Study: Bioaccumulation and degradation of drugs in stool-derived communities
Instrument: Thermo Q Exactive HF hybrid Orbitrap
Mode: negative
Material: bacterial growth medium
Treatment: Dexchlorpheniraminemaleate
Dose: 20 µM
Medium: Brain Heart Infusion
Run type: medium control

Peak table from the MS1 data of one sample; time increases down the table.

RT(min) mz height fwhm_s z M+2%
0.42 192.066 2.7e5 3 - -
0.42 227.129 2.6e5 1 - -
0.42 226.995 2.5e5 5 - -
0.42 291.008 2.4e5 5 - -
0.42 305.023 2.2e5 5 - -
0.42 287.033 2.2e5 4 - -
0.42 262.109 2.1e5 2 - -
0.42 193.098 2.0e5 2 - -
0.42 319.039 2.0e5 4 - -
0.42 206.082 2.0e5 3 - -
0.42 271.021 1.9e5 5 - -
0.42 337.030 1.8e5 6 - -
0.42 240.124 1.6e5 5 - -
0.42 267.010 1.6e5 4 - -
0.42 199.097 1.5e5 2 - -
0.42 253.011 1.5e5 2 - -
0.42 319.003 1.4e5 3 - -
0.42 283.076 1.4e5 2 - -
0.42 347.034 1.3e5 3 - -
0.42 200.998 1.3e5 2 - -
0.42 150.055 1.5e6 3 - -
0.42 149.024 1.4e6 2 - -
0.42 144.991 1.3e6 2 - -
0.42 164.035 1.2e6 3 - -
0.42 186.040 1.1e6 2 - -
0.42 181.050 1.1e6 2 - -
0.42 277.184 1.0e6 2 1 -
0.42 153.022 9.6e5 2 - -
0.42 146.045 8.8e5 9 - -
0.42 174.056 8.8e5 2 - -
0.42 176.998 8.7e5 2 - -
0.42 223.020 8.7e5 2 - -
0.42 215.038 8.4e5 2 - -
0.42 226.018 8.1e5 2 - -
0.42 459.280 8.0e5 2 1 -
0.42 209.004 7.9e5 2 - -
0.42 291.200 7.9e5 2 1 -
0.42 241.010 7.3e5 2 - -
0.42 428.186 7.1e5 2 1 -
0.42 299.161 6.9e5 2 - -
0.42 313.177 6.6e5 2 - -
0.42 172.991 6.1e5 2 - -
0.42 137.024 6.0e5 2 - -
0.42 153.019 5.9e5 2 - -
0.42 191.013 5.5e5 2 - -
0.42 128.996 5.4e5 2 - -
0.42 201.022 5.3e5 2 - -
0.42 92.995 5.3e5 2 - -
0.42 354.240 5.3e5 2 - -
0.42 249.985 5.2e5 2 - -
0.42 228.160 5.2e5 2 - -
0.42 173.093 5.2e5 2 - -
0.42 214.145 4.8e5 2 - -
0.42 155.873 4.5e5 2 - -
0.42 190.897 4.5e5 1 - -
0.42 205.029 4.4e5 2 - -
0.42 305.216 3.9e5 3 - -
0.42 109.029 3.8e5 2 - -
0.42 230.946 3.7e5 1 - -
0.42 159.924 3.7e5 1 - -
0.42 230.013 3.4e5 2 - -
0.42 179.035 3.4e5 3 - -
0.42 483.103 3.4e5 2 - -
0.42 311.169 3.2e5 3 - -
0.42 188.002 3.1e5 2 - -
0.42 212.002 3.1e5 2 - -
0.42 237.035 2.7e5 2 - -
0.42 239.015 2.7e5 3 - -
0.42 485.101 2.7e5 2 - -
0.42 219.008 2.6e5 2 - -
0.42 221.024 2.6e5 2 - -
0.42 251.015 2.5e5 2 - -
0.42 157.871 2.4e5 2 - -
0.42 331.022 2.3e5 3 - -
0.42 173.023 2.3e5 2 - -
0.42 319.231 2.2e5 2 - -
0.42 207.008 2.2e5 2 - -
0.42 315.028 2.2e5 3 - -
0.42 283.021 2.2e5 3 - -
0.42 285.146 2.1e5 2 - -
0.42 363.029 2.1e5 3 - -
0.42 323.014 2.0e5 6 - -
0.42 179.001 2.0e5 2 - -
0.42 281.026 2.0e5 3 - -
0.42 313.032 1.9e5 3 - -
0.42 204.993 1.9e5 2 - -
0.42 333.018 1.9e5 4 - -
0.42 176.071 1.8e5 2 - -
0.42 236.999 1.7e5 3 - -
0.42 175.002 1.7e5 3 - -
0.42 289.012 1.7e5 6 - -
0.42 321.018 1.7e5 4 - -
0.42 269.006 1.6e5 3 - -
0.42 295.041 1.6e5 3 - -
0.42 349.013 1.6e5 3 - -
0.42 179.082 1.6e5 2 - -
0.42 265.031 1.6e5 2 - -
0.42 171.007 1.5e5 2 - -
0.42 253.030 1.5e5 2 - -
0.42 345.038 1.5e5 3 - -
0.42 445.032 1.5e5 2 - -
0.42 269.140 1.5e5 2 - -
0.42 268.130 1.4e5 2 - -
0.42 259.192 1.4e5 2 - -
0.42 211.134 1.4e5 2 - -
0.42 271.001 1.4e5 4 - -
0.42 157.011 1.4e5 3 - -
0.42 263.083 1.4e5 2 - -
0.42 381.020 1.4e5 3 - -
0.42 237.124 1.3e5 2 - -
0.42 202.051 1.3e5 3 - -
0.42 135.006 1.3e5 3 - -
0.42 351.009 1.3e5 6 - -
0.42 286.996 1.3e5 3 - -
0.43 249.153 9.8e5 2 - -
0.43 235.926 8.9e5 2 - -
0.43 183.848 7.5e5 2 - -
0.43 135.970 7.2e5 2 - -
0.43 191.019 7.1e5 2 - -
0.43 217.018 7.0e5 2 - -
0.43 185.845 5.0e5 1 - -
0.43 210.867 3.8e5 1 - -
0.43 299.919 3.8e5 3 - -
0.43 165.019 3.8e5 2 - -
0.43 266.964 3.4e5 2 - -
0.43 336.859 3.3e5 7 - -
0.43 329.234 3.2e5 3 - -
0.43 239.997 3.1e5 2 - -
0.43 299.016 2.4e5 2 - -
0.43 188.071 2.3e5 3 - -
0.43 309.044 2.1e5 2 - -
0.43 171.066 2.0e5 6 - -
0.43 382.199 1.9e5 2 - -
0.43 189.931 1.7e5 9 - -
0.43 235.003 1.4e5 3 - -
0.43 142.995 1.3e5 3 - -
0.44 162.055 9.9e5 7 - -
0.44 115.002 8.8e5 4 - -
0.44 213.070 8.3e5 5 - -
0.44 175.061 6.4e5 3 - -
0.44 102.948 5.7e5 9 - -
0.44 167.046 2.5e5 2 - -
0.44 252.948 2.2e5 3 - -
0.44 285.182 2.1e5 2 - -
0.44 247.120 1.5e5 2 - -
0.44 437.291 1.4e5 2 - -
0.44 128.948 7.9e5 2 - -
0.44 130.943 5.4e5 3 - -
0.44 173.926 3.6e5 3 - -
0.44 129.019 3.2e5 3 - -
0.44 199.108 2.3e5 5 - -
0.44 256.131 2.0e5 8 - -
0.44 119.975 1.7e5 2 - -
0.44 139.006 1.6e5 2 - -
0.45 160.841 1.2e6 4 - -
0.45 162.838 1.2e6 4 - -
0.45 189.858 5.4e5 3 - -
0.45 242.013 5.2e5 3 - -
0.45 180.899 3.3e5 3 - -
0.45 257.819 3.1e5 3 - -
0.45 255.822 3.0e5 3 - -
0.45 151.051 2.4e5 6 - -
0.45 248.922 1.6e5 3 - -
0.45 170.870 1.6e5 3 - -
0.45 129.975 1.5e5 3 - -
0.46 94.994 1.1e6 7 - -
0.46 187.861 8.0e5 3 - -
0.46 164.836 4.2e5 4 - -
0.46 102.956 1.6e5 3 - -
0.46 197.808 1.5e5 3 - -
0.46 214.880 1.3e5 2 - -
0.47 116.928 1.1e6 6 - -
0.47 421.187 4.8e5 2 1 -
0.47 255.932 4.0e5 2 - -
0.47 167.931 3.5e5 2 - -
0.47 140.985 3.2e5 3 - -
0.47 204.899 3.1e5 2 - -
0.47 240.911 2.7e5 2 - -
0.47 225.061 2.4e5 5 - -
0.47 132.867 2.1e5 6 - -
0.47 199.981 2.1e5 2 - -
0.47 204.028 2.0e5 2 - -
0.47 214.928 1.9e5 2 - -
0.47 220.947 1.8e5 2 - -
0.47 116.071 1.4e6 2 1 -
0.47 231.089 1.1e6 4 1 -
0.47 208.098 1.1e6 2 - -
0.47 214.087 1.1e6 2 - -
0.47 89.024 6.1e5 11 - -
0.47 189.040 5.4e5 3 - -
0.47 222.113 4.8e5 2 - -
0.47 256.192 3.1e5 2 - -
0.47 215.033 2.8e5 6 - -
0.47 154.050 2.4e5 6 - -
0.47 96.959 2.2e5 14 - -
0.47 194.045 1.8e5 7 - -
0.47 134.865 1.5e5 5 - -
0.47 210.113 1.4e5 3 - -
0.47 117.928 1.3e5 4 - -
0.48 255.129 1.1e6 4 - -
